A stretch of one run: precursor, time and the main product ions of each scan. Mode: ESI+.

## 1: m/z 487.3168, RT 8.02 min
peak_mz;relative abundance
95.091;91
107.093;68
109.106;115
119.092;41
121.104;56
123.123;73
133.104;41
147.118;53
149.137;70
151.079;88
151.118;72
154.064;69
169.092;69
182.064;41
195.106;66
197.084;999
198.090;119
205.086;60
219.104;74
223.097;43
231.107;169
237.116;136
249.108;41
261.114;48
263.137;44
291.236;52

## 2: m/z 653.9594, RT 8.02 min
peak_mz;relative abundance
87.050;406
99.086;280
103.044;258
108.094;371
117.096;999
131.076;192
157.124;338
175.137;622
186.127;169
205.108;200
233.178;297
291.228;190
313.200;245
419.226;235
421.239;185
477.269;371
535.306;216
593.354;185
651.402;453

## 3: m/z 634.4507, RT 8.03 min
peak_mz;relative abundance
87.050;634
103.045;516
108.090;745
117.096;999
137.112;279
175.136;885
233.179;397
375.201;297
491.280;362
549.326;287
605.916;315
607.358;297
631.444;573

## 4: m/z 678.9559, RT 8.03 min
peak_mz;relative abundance
117.097;999
157.107;570
175.137;402
233.178;264
313.199;317
389.255;325
405.209;317
463.250;294
579.344;358
637.373;220
649.939;251

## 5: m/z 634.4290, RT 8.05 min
peak_mz;relative abundance
99.088;413
103.044;469
115.079;383
117.096;845
157.127;379
175.138;999
233.178;398
313.197;368
353.231;428
371.243;338
375.206;383
447.293;293
491.284;706
505.331;297
549.323;458
605.411;473
631.414;357

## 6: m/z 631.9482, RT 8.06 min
peak_mz;relative abundance
87.050;300
89.064;282
103.046;464
117.095;999
133.091;407
157.129;275
175.138;892
177.116;357
233.179;289
415.257;350
433.231;285
447.286;278
549.320;528
607.363;410
628.424;278

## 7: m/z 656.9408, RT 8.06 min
peak_mz;relative abundance
103.045;622
117.095;999
157.122;302
175.139;485
205.107;320
233.176;381
331.212;320
361.186;367
419.228;384
447.298;392
478.269;273
593.356;403
627.911;273
655.412;363

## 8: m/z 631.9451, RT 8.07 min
peak_mz;relative abundance
99.084;400
103.044;777
117.096;999
157.127;471
175.136;811
255.158;471
313.201;426
389.247;317
433.241;362
491.288;482
505.322;347
549.325;422
607.371;350
629.437;381

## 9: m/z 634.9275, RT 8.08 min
peak_mz;relative abundance
108.091;374
117.096;999
157.109;264
175.137;535
331.208;271
354.088;278
389.254;285
433.241;364
447.292;381
491.274;326

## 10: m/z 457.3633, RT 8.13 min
peak_mz;relative abundance
145.107;106
159.122;105
162.027;757
165.095;999
177.096;182
191.106;117
219.142;126

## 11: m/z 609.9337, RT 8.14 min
peak_mz;relative abundance
117.097;999
131.074;459
149.137;306
175.136;529
184.082;354
261.227;283
279.234;645
447.254;310
485.359;306
606.408;358

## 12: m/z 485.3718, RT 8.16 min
peak_mz;relative abundance
321.279;999
322.283;193
323.286;43
482.358;54
483.296;44
483.347;183
483.381;222

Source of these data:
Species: Mus musculus
Mass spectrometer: impact
Preparation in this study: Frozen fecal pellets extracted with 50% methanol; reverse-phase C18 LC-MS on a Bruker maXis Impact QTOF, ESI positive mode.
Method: LC-MS C18 positive ESI, maXis Impact
Time: day 3 post-infection
Treatment: Trypanosoma cruzi infection (CL+Luc)
Latitude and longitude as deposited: 32.84 N, 117.26 W
Extract: 50% methanol
Health: Chagas disease (infected)
Infection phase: post
Material: feces
MassIVE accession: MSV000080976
